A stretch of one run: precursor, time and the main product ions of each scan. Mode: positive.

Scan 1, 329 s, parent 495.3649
151.1104	3
157.0861	3
237.1457	21
238.1470	4
303.2325	3
421.2926	100
422.2960	27
423.2975	4
459.3466	4
493.3879	28
495.3709	6

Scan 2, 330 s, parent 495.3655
157.0876	4
237.1453	23
238.1473	3
421.2921	100
422.2948	25
423.2998	3
459.3437	2
493.3854	29
495.3673	4

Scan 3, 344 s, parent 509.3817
147.1135	6
149.0952	4
151.1125	11
157.0881	5
175.1489	10
197.0770	5
225.1460	7
237.1461	17
251.1617	7
280.2661	8
281.2681	14
297.2930	7
298.2873	6
435.3083	100
436.3122	34
473.3582	13
474.3633	5
506.3542	8
506.3871	6
507.3651	31
507.4006	40
509.3753	10

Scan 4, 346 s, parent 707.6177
149.1324	6
151.1105	5
161.1340	6
163.1482	4
173.1351	4
183.1179	4
207.1371	4
215.1789	4
247.1696	4
263.1988	7
275.2029	6
299.1743	4
303.2318	15
317.2116	9
319.2299	5
335.2189	4
355.2657	6
357.2792	13
365.3038	100
366.3064	23
671.4503	6
705.5021	7

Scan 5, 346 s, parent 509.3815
237.1459	22
238.1490	5
253.1408	3
435.3082	100
436.3119	29
437.3179	4
507.4006	10
509.3810	6

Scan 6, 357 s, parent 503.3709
145.1017	4
149.0946	2
149.1313	1
161.1345	2
163.1451	3
175.1468	4
177.1261	1
181.0882	1
183.1036	1
185.1316	2
187.1476	1
203.1465	2
217.1201	1
235.1329	2
263.2344	2
303.2327	2
319.2275	1
427.3185	1
461.3222	5
462.3245	2
501.3693	13
503.3703	100

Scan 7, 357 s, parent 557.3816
147.1135	4
149.1305	3
151.1088	4
181.0838	3
198.1442	3
235.0912	7
249.1440	5
251.1245	16
301.2096	4
303.1907	4
303.2307	7
329.1766	6
343.2241	85
344.2274	25
345.2339	4
397.3055	3
443.3108	17
444.3139	7
519.3646	5
555.3497	11
555.4025	100
557.3840	80

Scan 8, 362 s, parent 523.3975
237.1462	22
238.1474	2
253.1396	3
449.3242	100
450.3278	28
451.3318	5
520.4040	3
521.3813	6
523.3968	6

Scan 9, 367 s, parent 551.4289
145.0972	4
151.1110	3
157.0847	4
161.1301	3
175.1477	4
177.1238	3
205.1588	3
219.1388	3
221.1490	3
247.1315	3
263.1586	3
277.1788	4
279.1941	4
293.2085	4
295.2204	3
303.2339	5
477.3552	100
478.3598	33
479.3605	8
548.3977	5
549.4060	4
551.4262	12

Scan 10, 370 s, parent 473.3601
145.0982	6
149.1323	14
159.1189	6
161.1301	6
163.1451	6
170.1532	15
175.1110	5
181.0867	4
187.1009	6
193.1205	5
206.1513	4
209.0778	5
209.1234	6
237.1102	5
277.1774	9
303.2276	7
320.2299	4
399.2889	5
471.2213	5
471.3354	4
473.3582	100

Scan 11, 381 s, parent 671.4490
223.1272	1
251.1245	22
252.1285	3
285.2214	1
303.2302	3
345.2775	1
357.2824	2
365.1948	22
366.1978	4
369.2182	1
443.3130	16
444.3178	5
557.3822	29
558.3846	10
559.3890	2
597.4470	13
598.4517	7
633.4243	3
634.4252	1
637.4479	2
669.4727	2
671.4485	100

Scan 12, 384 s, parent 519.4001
147.1144	3
149.1322	2
181.0832	35
182.0873	4
212.2003	100
213.2039	17
230.2105	20
231.2139	3
361.3012	2
517.3765	9
519.4017	61

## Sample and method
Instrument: maXis
Preparation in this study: Chemically synthesized acyl ester mixtures; LC-MS/MS on Bruker maXis HD Q-ToF, Kinetex polar C18 column, water/acetonitrile with 0.1% formic acid gradient, positive mode.
Sample: material: synthetic acyl ester mixture with fatty acid C20:3; method: LC-MS/MS, maXis Q-ToF, positive mode; run type: standard
Title: Synthetic mixtures of acyl esters
